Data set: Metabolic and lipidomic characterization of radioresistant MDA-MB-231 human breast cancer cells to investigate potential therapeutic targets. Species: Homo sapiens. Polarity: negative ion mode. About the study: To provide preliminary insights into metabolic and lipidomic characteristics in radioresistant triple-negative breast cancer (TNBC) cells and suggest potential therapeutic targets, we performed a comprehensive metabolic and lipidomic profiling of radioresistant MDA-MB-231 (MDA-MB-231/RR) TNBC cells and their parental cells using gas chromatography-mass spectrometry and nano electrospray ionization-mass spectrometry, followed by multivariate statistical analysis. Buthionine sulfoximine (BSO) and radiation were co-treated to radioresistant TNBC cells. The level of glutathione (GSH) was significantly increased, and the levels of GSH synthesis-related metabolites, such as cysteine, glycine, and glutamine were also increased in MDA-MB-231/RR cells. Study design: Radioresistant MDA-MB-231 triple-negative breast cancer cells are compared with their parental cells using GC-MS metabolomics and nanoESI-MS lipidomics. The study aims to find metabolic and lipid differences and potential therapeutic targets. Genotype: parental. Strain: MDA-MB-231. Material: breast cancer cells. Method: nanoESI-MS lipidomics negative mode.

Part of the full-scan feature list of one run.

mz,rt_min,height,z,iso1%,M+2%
793.5,1.16,2.2e3,-,-,-
777.5,1.16,2.2e3,-,-,-
554.1,1.16,2.1e3,-,-,-
637.6,1.16,2.1e3,-,-,-
819.5,1.16,3.9e3,-,-,-
567.5,1.16,3.4e3,-,-,-
598.2,1.16,3.3e3,-,-,-
557.3,1.16,3.0e3,-,-,-
548.1,1.16,2.4e3,-,-,-
873.6,1.16,2.3e3,-,-,-
1041.0,1.16,2.1e3,-,-,-
846.5,1.16,2.0e3,-,-,-
744.6,1.16,2.0e3,-,-,-
806.3,1.16,3.8e3,-,-,-
582.0,1.16,3.7e3,-,-,-
888.7,1.16,3.5e3,1,83,-
809.4,1.16,3.2e3,-,-,-
510.3,1.16,2.9e3,-,-,-
1065.4,1.16,2.9e3,-,-,-
1012.6,1.16,2.5e3,-,-,-
1060.3,1.16,2.4e3,1,64,-
639.9,1.16,2.4e3,-,-,-
732.4,1.16,2.4e3,-,-,-
837.5,1.16,2.1e3,-,-,-
635.1,1.16,2.0e3,-,-,-
615.0,1.17,3.0e3,-,-,-
774.7,1.17,2.7e3,-,-,-
1014.5,1.17,2.6e3,-,-,-
508.1,1.17,2.4e3,-,-,-
1060.7,1.17,2.3e3,1,68,-
609.6,1.17,3.4e3,-,-,-
776.6,1.17,3.2e3,-,-,-
888.1,1.17,2.9e3,-,-,-
883.7,1.17,2.8e3,-,-,-
484.3,1.17,2.4e3,-,-,-
748.6,1.17,4.5e3,-,-,-
553.3,1.17,2.3e3,-,-,-
626.0,1.17,2.3e3,-,-,-
1012.9,1.17,2.3e3,-,-,-
1035.4,1.17,2.1e3,-,-,-
860.6,1.17,2.1e3,-,-,-
614.2,1.17,3.6e3,-,-,-
837.5,1.17,2.8e3,1,85,-
636.2,1.17,2.5e3,-,-,-
830.9,1.17,2.3e3,-,-,-
821.8,1.17,2.1e3,-,-,-
591.4,1.18,4.3e3,-,-,-
556.9,1.18,3.9e3,-,-,-
598.2,1.18,3.1e3,-,-,-
1069.9,1.18,2.1e3,-,-,-
611.2,1.18,5.3e3,-,-,-
718.6,1.18,4.4e3,-,-,-
556.4,1.18,3.2e3,-,-,-
816.5,1.18,2.7e3,-,-,-
512.1,1.18,2.6e3,-,-,-
600.7,1.18,2.2e3,-,-,-
1062.6,1.18,2.1e3,-,-,-
590.0,1.18,4.5e3,-,-,-
597.2,1.18,3.9e3,-,-,-
1066.9,1.18,3.2e3,-,-,-
883.5,1.18,3.0e3,-,-,-
569.4,1.18,2.4e3,-,-,-
1087.3,1.18,2.3e3,-,-,-
807.4,1.18,5.0e3,-,-,-
559.5,1.18,3.8e3,-,-,-
719.6,1.18,3.7e3,1,60,-
775.6,1.18,2.8e3,-,-,-
622.4,1.18,2.3e3,-,-,-
640.8,1.18,2.2e3,-,-,-
858.5,1.18,2.2e3,-,-,-
722.4,1.18,2.1e3,-,-,-
790.5,1.18,4.7e3,-,-,-
836.6,1.18,4.6e3,-,-,-
588.3,1.18,4.1e3,-,-,-
508.6,1.18,3.2e3,-,-,-
1042.0,1.18,2.7e3,-,-,-
620.4,1.18,2.4e3,-,-,-
749.7,1.18,2.4e3,-,-,-
1014.5,1.18,2.3e3,-,-,-
636.3,1.18,2.2e3,-,-,-
857.6,1.18,2.1e3,-,-,-
758.3,1.19,4.4e3,-,-,-
588.4,1.19,3.1e3,-,-,-
633.1,1.19,3.1e3,-,-,-
746.5,1.19,2.6e3,-,-,-
804.3,1.19,2.6e3,-,-,-
721.6,1.19,2.3e3,-,-,-
602.1,1.19,2.2e3,-,-,-
1039.7,1.19,2.1e3,-,-,-
551.3,1.19,3.4e3,-,-,-
612.9,1.19,3.3e3,-,-,-
792.5,1.19,3.1e3,-,-,-
871.5,1.19,2.9e3,-,-,-
1061.3,1.19,2.3e3,-,-,-
750.5,1.19,3.3e3,-,-,-
615.2,1.19,3.1e3,-,-,-
630.3,1.19,2.9e3,-,-,-
1060.8,1.19,2.5e3,-,-,-
1069.2,1.19,2.4e3,-,-,-
716.7,1.19,2.4e3,-,-,-
1056.4,1.19,2.0e3,-,-,-
607.1,1.19,4.2e3,-,-,-
617.0,1.19,3.6e3,-,-,-
623.2,1.19,3.5e3,-,-,-
758.9,1.19,3.4e3,-,-,-
614.4,1.19,3.0e3,-,-,-
512.1,1.19,2.8e3,-,-,-
722.7,1.19,2.8e3,-,-,-
575.6,1.19,2.7e3,-,-,-
1042.6,1.19,2.6e3,-,-,-
630.0,1.19,2.3e3,-,-,-
870.3,1.19,2.2e3,-,-,-
811.5,1.19,2.2e3,-,-,-
816.2,1.19,2.2e3,-,-,-
538.1,1.20,5.0e3,-,-,-
559.9,1.20,3.9e3,-,-,-
807.1,1.20,3.7e3,-,-,-
551.1,1.20,3.1e3,-,-,-
837.4,1.20,2.5e3,-,-,-
865.6,1.20,2.4e3,-,-,-
821.5,1.20,2.2e3,-,-,-
842.6,1.20,2.1e3,-,-,-
635.0,1.20,2.1e3,-,-,-
558.6,1.20,4.8e3,-,-,-
615.6,1.20,4.4e3,-,-,-
534.3,1.20,3.7e3,-,-,-
533.7,1.20,2.8e3,-,-,-
599.4,1.20,2.5e3,-,-,-
623.6,1.20,2.4e3,-,-,-
598.7,1.20,2.3e3,-,-,-
813.5,1.20,2.2e3,-,-,-
833.7,1.20,3.7e3,-,-,-
809.0,1.20,3.5e3,-,-,-
600.2,1.20,3.3e3,-,-,-
510.1,1.20,3.2e3,-,-,-
551.7,1.20,2.7e3,-,-,-
1013.6,1.20,2.2e3,-,-,-
1013.0,1.20,2.2e3,-,-,-
534.3,1.20,4.3e3,-,-,-
784.4,1.20,4.1e3,-,-,-
606.7,1.20,3.4e3,-,-,-
557.4,1.20,3.3e3,-,-,-
580.6,1.20,2.8e3,-,-,-
556.5,1.20,2.2e3,-,-,-
1064.4,1.20,2.2e3,-,-,-
634.0,1.20,2.1e3,-,-,-
835.1,1.20,3.6e3,-,-,-
641.1,1.20,2.6e3,-,-,-
1058.2,1.20,2.2e3,-,-,-
644.3,1.20,2.1e3,-,-,-
818.5,1.21,5.2e3,-,-,-
864.7,1.21,4.2e3,-,-,-
575.7,1.21,2.9e3,-,-,-
812.3,1.21,2.7e3,1,56,-
552.6,1.21,2.4e3,-,-,-
778.4,1.21,2.3e3,-,-,-
640.5,1.21,2.2e3,-,-,-
818.4,1.21,4.9e3,-,-,-
611.2,1.21,4.7e3,-,-,-
746.6,1.21,3.1e3,-,-,-
632.6,1.21,2.9e3,-,-,-
844.4,1.21,2.9e3,-,-,-
1063.6,1.21,2.7e3,-,-,-
721.5,1.21,2.4e3,-,-,-
838.5,1.21,2.4e3,-,-,-
599.0,1.21,2.4e3,-,-,-
846.4,1.21,2.3e3,-,-,-
909.6,1.21,2.0e3,-,-,-
748.6,1.21,5.0e3,-,-,-
835.7,1.21,4.8e3,-,-,-
511.3,1.21,4.3e3,-,-,-
719.4,1.21,3.4e3,-,-,-
831.5,1.21,3.2e3,-,-,-
591.2,1.21,3.1e3,-,-,-
764.4,1.21,2.7e3,-,-,-
1087.6,1.21,2.1e3,-,-,-
612.5,1.21,4.5e3,-,-,-
611.8,1.21,4.1e3,-,-,-
618.0,1.21,3.5e3,-,-,-
805.6,1.21,3.3e3,-,-,-
548.9,1.21,3.0e3,-,-,-
883.5,1.21,2.8e3,-,-,-
1012.4,1.21,2.6e3,-,-,-
634.2,1.21,2.5e3,-,-,-
640.1,1.21,3.6e3,-,-,-
819.5,1.21,3.5e3,-,-,-
1014.5,1.21,2.7e3,-,-,-
606.1,1.21,2.6e3,-,-,-
601.0,1.21,2.5e3,-,-,-
776.1,1.21,2.0e3,-,-,-
582.4,1.22,5.5e3,-,-,-
509.1,1.22,5.3e3,-,-,-
550.1,1.22,3.9e3,-,-,-
865.6,1.22,2.4e3,-,-,-
757.4,1.22,2.4e3,-,-,-
776.9,1.22,2.4e3,-,-,-
773.8,1.22,2.3e3,-,-,-
624.5,1.22,2.3e3,-,-,-
778.6,1.22,2.2e3,-,-,-
750.8,1.22,2.0e3,-,-,-
